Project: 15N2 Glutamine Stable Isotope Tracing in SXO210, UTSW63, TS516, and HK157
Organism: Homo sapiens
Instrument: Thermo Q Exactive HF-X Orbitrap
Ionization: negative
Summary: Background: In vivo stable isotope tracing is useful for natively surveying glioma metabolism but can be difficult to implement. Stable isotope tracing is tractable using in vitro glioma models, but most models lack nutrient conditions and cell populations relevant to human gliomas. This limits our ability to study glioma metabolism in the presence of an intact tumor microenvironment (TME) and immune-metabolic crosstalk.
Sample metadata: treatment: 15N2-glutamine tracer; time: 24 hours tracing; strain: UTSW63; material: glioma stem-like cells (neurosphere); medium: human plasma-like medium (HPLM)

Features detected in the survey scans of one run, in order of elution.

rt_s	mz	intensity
88	87.009	2.6e5
88	146.024	1.6e5
88	173.118	1.1e5
88	399.238	7.2e4
88	222.015	3.8e4
88	71.014	3.4e4
89	209.094	2.8e5
89	194.057	7.8e4
89	199.043	7.0e4
89	122.025	5.5e4
89	236.021	4.9e4
89	137.012	4.7e4
90	405.176	3.1e5
90	96.970	2.0e5
90	150.002	1.0e5
90	199.134	7.6e4
90	174.509	7.5e4
90	120.020	6.3e4
90	198.014	4.6e4
90	179.035	4.5e4
92	125.025	2.3e5
92	212.079	2.1e5
92	180.005	1.5e5
92	126.019	4.9e4
93	376.033	2.3e5
93	169.030	8.1e4
93	87.047	7.9e4
93	185.057	6.0e4
93	166.015	5.7e4
93	223.099	5.5e4
94	221.082	3.4e5
94	124.996	1.8e5
94	164.994	1.6e5
94	127.003	1.0e5
94	321.220	7.6e4
94	89.043	6.5e4
94	137.996	6.0e4
94	115.015	5.8e4
94	141.937	5.6e4
94	155.037	5.0e4
94	240.016	4.5e4
95	132.020	1.2e5
95	185.118	8.7e4
95	349.022	5.7e4
95	464.314	5.5e4
95	138.944	4.8e4
95	194.937	4.4e4
96	89.024	2.8e5
96	211.965	2.2e5
96	85.999	1.9e5
96	177.092	1.1e5
96	126.009	1.1e5
96	129.019	7.8e4
96	379.216	7.3e4
96	206.011	5.9e4
96	184.964	5.3e4
96	136.969	5.2e4
96	269.042	4.3e4
97	160.010	3.5e5
97	167.020	2.0e5
97	329.233	1.6e5
97	351.038	1.0e5
97	210.914	9.6e4
97	143.103	8.3e4
97	769.558	7.4e4
97	168.985	7.3e4
97	143.104	7.1e4
97	178.016	5.9e4
97	353.215	5.7e4
97	163.971	5.5e4
97	214.145	4.6e4
97	100.985	4.3e4
98	148.015	1.5e5
98	157.999	1.4e5
98	793.350	1.1e5
98	186.007	6.1e4
98	120.038	5.7e4
100	72.993	6.5e5
100	118.004	3.1e5
100	146.966	2.5e5
100	204.019	2.5e5
100	218.010	1.2e5
100	212.028	1.2e5
100	99.006	1.1e5
100	94.982	1.1e5
100	163.015	7.3e4
100	160.999	7.2e4
100	94.975	4.9e4
100	199.026	4.6e4
101	187.134	1.8e5
101	116.035	9.9e4
101	147.056	9.2e4
101	342.228	6.8e4
101	166.016	6.5e4
101	124.993	3.6e4
102	160.015	2.1e5
102	94.964	2.0e5
102	196.026	1.1e5
102	117.034	5.6e4
102	162.940	4.9e4
102	154.966	4.6e4
103	130.957	6.1e4
103	198.954	6.1e4
103	289.011	5.8e4
104	186.013	3.6e5
104	302.935	3.1e5
104	212.079	2.2e5
104	286.238	1.4e5
104	224.034	1.2e5
104	109.025	9.0e4
104	88.048	5.5e4
105	289.101	4.6e5
105	169.015	4.3e5
105	195.079	3.4e5
105	165.013	2.7e5
105	306.954	2.3e5
105	183.926	1.9e5
105	145.999	1.9e5
105	308.951	1.4e5
105	96.985	1.0e5
105	156.007	8.8e4
106	129.092	5.7e5
106	163.076	3.6e5
106	84.951	1.9e5
106	214.025	1.4e5
106	225.025	1.1e5
106	283.048	9.1e4
106	165.007	8.6e4
106	161.994	8.2e4
106	138.941	8.2e4
106	193.015	7.1e4
108	102.950	6.6e5
108	82.954	6.4e5
108	224.850	4.2e5
108	165.979	3.6e5
108	100.939	2.8e5
108	139.938	2.5e5
108	240.855	1.6e5
108	480.309	1.4e5
108	300.892	1.2e5
108	158.989	9.7e4
108	143.035	8.6e4
108	80.965	7.7e4
108	135.974	7.4e4
108	77.644	6.9e4
108	155.037	5.8e4
109	238.858	5.7e5
109	255.088	1.9e5
109	224.881	1.9e5
109	111.008	1.2e5
109	122.023	1.2e5
109	199.900	1.1e5
109	502.294	1.0e5
109	158.911	9.3e4
109	301.941	7.9e4
109	185.997	7.4e4
109	77.634	7.4e4
109	223.099	5.7e4
110	181.035	1.6e5
110	450.262	1.4e5
110	85.004	1.3e5
110	793.350	1.1e5
110	235.971	1.1e5
110	160.911	8.9e4
111	478.294	2.0e5
111	109.942	1.3e5
112	120.035	1.5e5
112	210.005	7.4e4
112	91.040	7.1e4
113	141.937	6.3e4
113	182.988	5.6e4
113	178.016	5.5e4
113	129.029	5.0e4
113	124.991	4.4e4
114	132.923	1.2e5
114	173.515	9.8e4
114	159.066	7.0e4
114	166.015	6.3e4
114	766.539	4.7e4
116	121.004	2.1e5
116	153.020	1.8e5
116	212.015	1.4e5
116	136.948	1.4e5
116	145.087	1.2e5
116	453.234	5.2e4
116	321.219	5.0e4
116	131.035	4.8e4
116	236.021	4.6e4
116	367.046	3.9e4
117	95.980	4.9e5
117	136.943	4.2e5
117	464.278	4.1e5
117	285.126	4.0e5
117	209.029	2.0e5
117	232.924	1.7e5
117	264.158	1.3e5
117	113.024	9.6e4
117	812.545	9.1e4
117	185.014	8.6e4
117	241.574	8.0e4
